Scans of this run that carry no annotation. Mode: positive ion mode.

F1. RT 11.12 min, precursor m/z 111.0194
m/e:
78.9079,78.9974,79.0882,79.9964,82.0517,83.9961,88.0033,95.9731,97.0100,97.9978,100.0125,101.0094,101.0447,106.0156,109.0194
rel. int.:
11,56,9,27,11,30,100,8,51,10,58,11,4,40,62

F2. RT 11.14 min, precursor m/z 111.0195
m/e:
78.9981,83.9973,84.9941,88.0025,89.0003,91.0079,97.0095,98.0075,100.0117,100.9940,106.0150,109.0054,109.0180,111.0197
rel. int.:
34,9,6,100,20,15,58,21,52,9,30,7,6,7

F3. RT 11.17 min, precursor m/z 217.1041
m/e:
80.9451,84.0779,133.9164,133.9317,135.9235,157.9634,174.9587,175.1088,177.9571,217.1047
rel. int.:
10,9,11,14,6,11,8,12,11,100

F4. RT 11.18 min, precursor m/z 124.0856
m/e:
78.0314,81.0522,102.9475,115.9650,124.0860
rel. int.:
3,3,5,10,100

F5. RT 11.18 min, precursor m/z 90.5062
m/e:
77.9975,78.9967,87.5006,88.0043,88.5014,90.5032
rel. int.:
16,13,23,100,15,18

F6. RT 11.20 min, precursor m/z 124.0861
m/e:
115.9620,116.9696,124.0844
rel. int.:
7,4,100

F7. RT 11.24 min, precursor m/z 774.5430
m/e:
81.0704,184.0730,195.0020,339.2906,385.2739,386.2795,389.3061,390.2746,508.2798,603.5348,629.5475,630.5513,631.5659,633.5199,770.5681,771.5101,772.5900,774.5447
rel. int.:
10,100,11,12,45,9,9,15,6,6,6,13,7,13,10,9,34,53

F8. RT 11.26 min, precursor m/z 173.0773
m/e:
89.9027,126.0375,130.0454,130.0617,133.9258,148.9437,151.9408,173.0750
rel. int.:
6,13,9,17,8,5,9,100

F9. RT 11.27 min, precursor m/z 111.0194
m/e:
78.9783,78.9973,79.0486,87.9889,88.0033,89.0119,91.9842,97.0084,97.9968,100.0131,106.0127,109.0168
rel. int.:
4,10,4,13,100,11,11,88,16,31,10,48

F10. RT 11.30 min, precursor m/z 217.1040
m/e:
80.9482,118.0871,133.9301,135.9288,135.9704,143.9584,187.1222,192.9656,213.8705,217.1039
rel. int.:
12,8,17,4,13,7,8,7,7,100

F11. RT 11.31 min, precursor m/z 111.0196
m/e:
78.9971,79.9970,84.8850,84.9936,88.0036,89.0022,91.0077,92.9801,92.9978,97.0086,98.0007,100.0129,101.0119,105.9906,106.0160,109.0157,111.0190
rel. int.:
31,14,10,8,100,12,21,8,13,79,59,67,9,11,22,14,10

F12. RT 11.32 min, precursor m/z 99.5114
m/e:
78.9959,79.9976,88.0017,97.0107
rel. int.:
66,34,85,100

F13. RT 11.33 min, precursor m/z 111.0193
m/e:
78.9981,79.9940,88.0044,91.0089,96.9863,97.0077,98.9958,100.9925,106.0149,109.0092
rel. int.:
28,20,100,19,11,40,10,10,10,22

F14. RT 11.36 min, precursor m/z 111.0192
m/e:
78.9977,83.9961,88.0037,88.9996,92.9010,97.0081,97.9905,98.0119,98.9969,100.0123,101.0124,106.0169,109.0169
rel. int.:
15,5,100,7,4,73,7,9,7,49,7,7,14

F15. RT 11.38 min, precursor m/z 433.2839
m/e:
124.9971,188.1065,202.1216,203.1067,216.1245,216.1383,217.1409,231.1477,259.0999,319.1582,333.1523,348.1773,372.2031,375.2005,377.2245,386.1955,416.2584,433.2814
rel. int.:
6,12,9,8,13,14,6,23,5,8,6,9,6,21,7,6,12,100

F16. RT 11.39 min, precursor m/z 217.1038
m/e:
133.9733,134.9270,135.9244,136.0920,151.9359,153.9359,174.9569,175.0587,176.9223,176.9512,192.9653,201.1807,217.1046
rel. int.:
10,8,8,12,15,7,23,10,5,9,12,11,100

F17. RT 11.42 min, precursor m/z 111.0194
m/e:
78.9969,88.0035,89.0025,92.1191,96.0116,97.0085,97.9877,98.0090,100.0123,100.9894,106.0153,109.0095,109.1291,111.0173
rel. int.:
35,100,15,4,11,77,7,8,61,8,35,20,5,7

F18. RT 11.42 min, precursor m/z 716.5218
m/e:
79.0548,95.9810,184.0710,239.2328,240.2409,434.2561,457.2924,466.5543,575.3969,575.4452,575.5024,576.5078,577.4604,577.5132,578.5204,714.3204,714.5385,716.5240
rel. int.:
4,4,47,3,5,3,4,3,4,7,100,36,3,21,9,4,4,53

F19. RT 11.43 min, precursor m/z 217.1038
m/e:
92.9032,116.9663,133.9267,134.9170,150.1044,151.9380,171.9907,176.0875,202.0712,217.1023
rel. int.:
8,14,6,11,12,10,9,9,9,100

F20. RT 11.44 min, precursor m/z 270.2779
m/e:
115.9705,135.0057,137.9636,169.1039,172.1316,183.0918,197.1100,210.9977,230.1288,231.1406,232.0582,242.0945,268.2657,270.2816
rel. int.:
12,6,7,6,10,4,11,10,8,6,7,9,5,100

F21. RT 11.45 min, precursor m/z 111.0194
m/e:
78.9973,83.9937,84.9940,87.0059,88.0047,88.9995,90.0003,96.9035,97.0090,98.0006,100.0123,106.0139,107.0127,108.0120,109.0187,111.0194
rel. int.:
45,16,8,6,81,12,9,4,100,11,42,9,8,8,19,10

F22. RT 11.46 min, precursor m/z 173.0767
m/e:
84.0776,100.1102,130.0638,130.9306,132.9268,156.0689,173.0773
rel. int.:
7,12,34,9,6,18,100

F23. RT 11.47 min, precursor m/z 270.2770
m/e:
85.0992,86.0560,97.0941,107.0839,121.0942,125.1324,135.0010,136.0616,156.9958,188.0221,204.9024,205.1965,235.9993,251.2003,253.1432,254.0654,268.2608,270.2784
rel. int.:
2,2,2,4,2,4,3,2,2,2,2,2,2,2,2,2,3,100

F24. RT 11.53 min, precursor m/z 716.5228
m/e:
85.1032,98.1028,104.1044,184.0733,192.0991,313.2617,339.2976,468.3539,507.7834,575.5036,576.5129,577.5032,577.6511,578.5203,675.2552,677.2545,700.4037,716.5276
rel. int.:
7,6,6,90,6,6,8,6,6,100,28,12,7,6,25,10,7,51

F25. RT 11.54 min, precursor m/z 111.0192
m/e:
78.9998,83.9954,88.0032,88.9996,91.0086,97.0097,98.0049,100.0095,101.0102,102.9560,104.1106,106.0114,109.0140
rel. int.:
28,11,100,15,9,28,30,12,20,9,11,9,12

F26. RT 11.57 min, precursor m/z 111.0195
m/e:
79.0007,83.9962,87.0048,88.0030,97.0070,98.0058,100.0114,106.0134,109.0167
rel. int.:
14,10,11,100,76,16,23,8,10

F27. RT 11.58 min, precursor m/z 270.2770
m/e:
134.9993,139.1067,146.0828,148.0821,198.0927,252.2702,268.2643,270.2791
rel. int.:
5,4,5,4,5,5,7,100

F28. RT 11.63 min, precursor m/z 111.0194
m/e:
78.9978,84.9933,88.0041,91.0103,93.0005,97.0087,97.9980,99.0078,99.9117,100.0117,107.0091,108.8929,109.0159
rel. int.:
92,15,100,18,26,45,20,17,7,53,16,12,6

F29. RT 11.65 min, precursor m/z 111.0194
m/e:
78.9962,84.9937,85.9405,88.0045,92.0501,97.0083,100.0124,100.0636,109.0131
rel. int.:
20,10,5,100,9,56,9,14,16

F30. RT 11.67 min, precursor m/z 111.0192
m/e:
78.9991,83.9957,88.0014,93.0431,97.0094,98.0065,100.0120,100.1292,108.0151
rel. int.:
80,17,100,15,33,21,15,18,22

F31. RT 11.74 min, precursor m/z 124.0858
m/e:
83.0608,107.0571,115.9632,116.9697,124.0855
rel. int.:
7,6,2,1,100

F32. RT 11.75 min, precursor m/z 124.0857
m/e:
84.0407,101.9456,115.9612,124.0857
rel. int.:
2,2,2,100

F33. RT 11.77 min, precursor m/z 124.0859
m/e:
80.0488,84.0560,97.0661,115.9617,116.9714,124.0854
rel. int.:
6,3,4,2,5,100

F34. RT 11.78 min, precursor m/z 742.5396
m/e:
86.0963,121.1006,123.1198,164.0081,184.0729,185.0729,263.2403,266.2566,306.2731,339.2919,601.5179,602.5229,603.5286,604.5356,605.5468,606.5545,740.5627,742.5430
rel. int.:
6,6,5,6,71,8,5,5,5,8,100,42,26,9,40,16,7,70

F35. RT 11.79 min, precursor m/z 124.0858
m/e:
102.9561,124.0868
rel. int.:
3,100

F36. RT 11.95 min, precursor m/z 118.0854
m/e:
94.9445,118.0846
rel. int.:
4,100

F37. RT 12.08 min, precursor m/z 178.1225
m/e:
118.9692,119.0475,120.9706,135.9281,136.9250,137.1042,138.0536,178.1198
rel. int.:
9,19,7,7,10,6,10,100

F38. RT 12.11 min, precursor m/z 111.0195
m/e:
78.9973,83.9967,88.0015,89.0009,93.0007,97.0082,100.0128
rel. int.:
19,23,100,11,12,22,13

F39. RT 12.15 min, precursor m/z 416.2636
m/e:
81.0375,85.0291,97.0254,145.0499,187.9707,213.0099,215.0395,220.9738,313.1614,395.7528,396.2529,396.7505,397.2547,404.7557,405.2569,405.7565,406.2562,406.7649
rel. int.:
10,11,14,21,12,10,14,10,18,100,29,15,26,52,24,18,14,10

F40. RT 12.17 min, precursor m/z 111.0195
m/e:
78.9973,79.9961,83.9981,87.9902,88.0044,93.0797,97.0059,98.0063,100.0094,100.9496,109.0157,111.0194
rel. int.:
87,33,29,23,100,9,80,40,98,16,31,17

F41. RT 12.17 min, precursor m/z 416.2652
m/e:
156.0296,171.0326,173.9679,198.9631,220.0271,282.2749,356.2157,386.7633,395.7518,396.2526,396.7533,397.2497,397.7459,398.7499,404.7579,405.2599,405.7578,406.2602
rel. int.:
7,5,5,5,7,5,5,6,95,32,100,19,5,10,31,19,14,5

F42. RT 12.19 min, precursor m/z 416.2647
m/e:
97.0275,195.0679,204.0223,207.0208,217.0331,246.0966,286.1044,298.1928,356.2027,395.7525,396.2526,396.7520,396.9856,397.2488,397.7414,404.7535,405.2561,405.7608
rel. int.:
12,7,7,7,8,7,10,8,9,100,42,23,8,29,7,42,16,12

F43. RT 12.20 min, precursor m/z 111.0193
m/e:
78.9973,88.0035,92.9998,93.0403,97.0087,98.9668,100.0118,106.0159
rel. int.:
12,100,10,10,51,7,42,13

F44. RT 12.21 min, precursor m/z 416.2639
m/e:
103.0356,109.0228,179.2249,189.0045,195.0660,237.0248,244.0606,331.1633,387.2525,393.2525,395.6643,395.7477,396.2489,396.7557,397.2506,397.7475,404.7644,405.7573
rel. int.:
15,13,14,16,19,14,15,16,14,15,15,100,57,52,17,17,39,33

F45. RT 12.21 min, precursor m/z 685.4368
m/e:
85.0957,109.1028,125.0043,145.0870,159.0976,175.1366,184.0722,200.1183,258.1646,265.2503,279.1565,285.0113,319.2115,496.2715,502.4426,517.4058,682.4797,685.4349
rel. int.:
4,4,5,3,4,4,34,4,7,3,3,3,4,5,4,3,3,100

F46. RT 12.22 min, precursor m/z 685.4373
m/e:
87.0450,163.0690,175.1325,184.0735,185.0774,200.1187,219.2678,229.1297,262.1982,265.0752,352.4057,552.3405,611.8486,643.2976,643.4057,682.6326,683.5690,685.4340
rel. int.:
7,3,2,40,6,2,3,2,2,4,3,2,3,2,3,4,4,100

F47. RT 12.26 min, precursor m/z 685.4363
m/e:
87.0429,117.0895,184.0724,203.1230,250.2514,650.4257,665.4713,683.4503,685.4339
rel. int.:
2,2,92,4,3,2,3,2,100

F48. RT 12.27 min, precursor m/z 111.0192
m/e:
79.9971,88.0016,89.0019,93.0002,97.0075,98.0061,100.0127,102.9545,109.0147
rel. int.:
77,99,33,24,33,100,38,22,38

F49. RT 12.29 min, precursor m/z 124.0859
m/e:
107.0865,115.9604,124.0862
rel. int.:
2,1,100

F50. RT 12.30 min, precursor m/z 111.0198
m/e:
78.9986,83.9962,88.0022,89.0013,97.0082,98.0001,100.0132,108.9012,109.0161
rel. int.:
52,40,100,14,80,11,8,13,19

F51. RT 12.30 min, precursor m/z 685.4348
m/e:
87.0441,125.0009,184.0721,185.0738,685.4364
rel. int.:
4,6,86,4,100

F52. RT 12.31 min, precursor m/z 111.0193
m/e:
78.9988,79.9989,88.0015,91.0090,92.0044,92.0508,97.0093,100.0136,102.9515
rel. int.:
39,18,35,25,21,10,100,38,14

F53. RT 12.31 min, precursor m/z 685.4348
m/e:
86.0958,87.0449,109.1001,124.9995,159.1383,184.0708,185.0779,372.1074,447.7174,496.2856,509.2502,665.4618,685.4341
rel. int.:
2,2,2,2,1,55,4,2,1,3,1,6,100

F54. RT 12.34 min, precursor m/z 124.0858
m/e:
83.0582,84.0510,124.0861
rel. int.:
1,1,100

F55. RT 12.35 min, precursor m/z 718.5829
m/e:
124.9972,184.0723,185.0754,264.2692,282.2764,283.2863,300.2865,318.2973,495.2578,520.5113,538.5143,539.5247,556.5286,557.5352,716.5239
rel. int.:
4,100,5,4,5,2,7,3,2,3,12,5,28,9,2

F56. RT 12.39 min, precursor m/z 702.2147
m/e:
184.0718,207.0303,223.0629,225.0430,266.9981,281.0492,285.0085,299.0597,341.0163,355.0681,356.0671,359.0297,371.0994,372.1010,429.0874,445.1183,446.1256,702.2129
rel. int.:
58,19,39,26,18,40,25,46,16,75,23,19,100,26,36,49,19,17

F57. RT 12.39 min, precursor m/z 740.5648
m/e:
86.0920,184.0717,185.0754,186.0769,311.2516,555.4344,560.5007,578.5245,597.4776,601.5343,603.5483,605.5594,684.4930,719.5347,736.5773,737.5898,738.5074,740.5663
rel. int.:
1,12,4,4,1,1,2,1,4,4,1,1,2,1,2,2,4,100

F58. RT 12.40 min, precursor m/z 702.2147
m/e:
184.0722,207.0320,223.0624,225.0414,266.9972,281.0503,297.0823,299.0597,341.0185,355.0684,356.0665,357.0671,359.0277,371.1005,372.1010,429.0885,445.1222,563.5470
rel. int.:
100,20,47,33,18,36,21,52,19,70,23,20,25,65,30,31,38,17

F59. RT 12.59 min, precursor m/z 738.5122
m/e:
184.0722,185.0767,264.2727,280.2632,311.2570,330.2800,484.3257,558.4899,559.4953,597.4891,598.4869,599.4939,682.4758,734.5703,735.4561,735.4971,735.5720,736.5760
rel. int.:
100,10,3,5,8,4,6,6,3,45,16,4,5,13,5,4,36,14

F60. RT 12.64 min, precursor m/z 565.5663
m/e:
126.9093,281.2943,282.2800,283.2813,299.3023,309.0603,309.3221,310.3093,311.3127,326.7874,327.3344,328.3452,524.0608,544.5306,562.5316,563.4068,563.5490,565.5680
rel. int.:
4,8,84,10,14,3,12,67,18,3,14,5,5,3,9,3,4,100

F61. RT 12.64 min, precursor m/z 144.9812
m/e:
121.9636,122.9629,129.9640,131.9602,144.9816
rel. int.:
100,4,3,39,24

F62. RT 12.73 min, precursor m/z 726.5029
m/e:
146.9814,184.0721,185.0765,363.2859,364.2520,521.4537,522.4688,543.4352,544.4406,545.4487,607.7008,667.4321,668.4487,685.4343,686.4358,722.5882,724.5361,726.5062
rel. int.:
28,31,5,6,3,12,5,32,8,5,3,32,3,17,9,5,5,100

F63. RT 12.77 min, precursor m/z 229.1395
m/e:
109.0995,130.0812,137.0215,139.0524,141.9823,148.0877,182.8970,186.9817,189.1193,211.1214,214.9745,229.1384
rel. int.:
8,8,13,11,8,17,6,4,11,10,10,100

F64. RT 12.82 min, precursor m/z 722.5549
m/e:
86.0952,124.9981,146.9804,184.0722,185.0775,285.2929,361.2687,539.5228,543.4402,544.4423,556.5346,557.5385,667.4370,685.4211,719.4828,719.5664,720.5751,722.5534
rel. int.:
3,5,4,69,4,2,4,5,3,1,3,3,3,2,2,18,8,100

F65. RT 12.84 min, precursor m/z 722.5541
m/e:
125.0018,146.9827,184.0715,185.0753,266.2805,284.2956,521.4592,538.5172,539.5252,544.4446,556.5297,557.5321,558.5416,667.4347,685.4412,719.5657,720.5701,722.5536
rel. int.:
2,5,81,6,2,2,2,6,6,2,3,8,2,5,3,18,9,100

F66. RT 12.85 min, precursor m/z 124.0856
m/e:
82.0617,115.9622,124.0861
rel. int.:
1,1,100

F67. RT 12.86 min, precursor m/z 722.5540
m/e:
124.9985,146.9799,184.0727,185.0788,266.2814,284.2954,285.3029,521.4465,538.5186,539.5228,542.4905,556.5317,557.5320,558.5431,666.4766,719.5748,720.5789,722.5511
rel. int.:
5,6,100,8,6,5,8,6,16,17,12,8,20,5,11,20,11,35

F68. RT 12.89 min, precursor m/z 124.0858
m/e:
83.0635,124.0856
rel. int.:
3,100

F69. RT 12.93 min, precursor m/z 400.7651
m/e:
165.0189,184.0724,222.0379,236.0562,262.2584,270.0166,276.0840,371.2359,372.2463,372.7482,373.2404,380.2518,381.2422,389.2577,389.7603,390.1897,390.2481,390.7587
rel. int.:
9,100,17,9,16,15,8,38,8,12,10,45,14,89,36,11,39,17

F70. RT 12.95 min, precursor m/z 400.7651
m/e:
86.0965,145.0145,184.0724,258.0041,260.0008,272.9858,293.1529,371.2479,371.7495,380.2496,380.7497,381.2483,389.2534,389.7548,390.2584,390.7568,391.2544,391.7648
rel. int.:
6,6,100,8,8,6,15,40,10,30,9,10,47,23,29,9,10,7

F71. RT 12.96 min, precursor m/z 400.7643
m/e:
183.9832,184.0471,184.0728,185.0739,293.1564,371.2475,371.7563,372.2654,372.7462,378.7515,380.2523,380.7514,381.2525,389.2584,389.7598,390.2565,390.7553,399.2411
rel. int.:
9,7,100,11,10,51,9,8,7,8,25,16,10,46,41,65,29,8

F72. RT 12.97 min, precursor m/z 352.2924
m/e:
88.0603,95.0844,101.0699,109.1042,124.9990,184.0718,185.0775,224.1672,225.0986,230.1353,236.9290,240.2355,256.2613,264.2681,265.2710,266.2781,343.2867,343.7819
rel. int.:
5,5,6,4,8,100,11,6,5,4,4,4,8,66,11,10,23,18

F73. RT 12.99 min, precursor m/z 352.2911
m/e:
81.0657,86.0947,124.9982,184.0735,185.0788,224.1685,230.1444,241.1015,256.2600,264.2664,265.2710,294.7350,315.2684,322.2588,343.2861,343.7864,344.2888,344.7960
rel. int.:
8,6,13,100,5,6,8,6,10,96,31,6,6,5,19,34,6,4

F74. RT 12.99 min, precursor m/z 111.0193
m/e:
78.9981,88.0038,88.9983,91.0038,97.0095,98.0003,100.0094,101.0119,106.0151,108.8938,109.0180,111.0184
rel. int.:
86,100,29,25,92,33,21,31,22,25,54,29

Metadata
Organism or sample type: Mus musculus
Instrument: Bruker impact HD (Q-TOF)
Preparation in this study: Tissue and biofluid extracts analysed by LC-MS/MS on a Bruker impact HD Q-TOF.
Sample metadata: time: embryonic day 17.5
Dataset: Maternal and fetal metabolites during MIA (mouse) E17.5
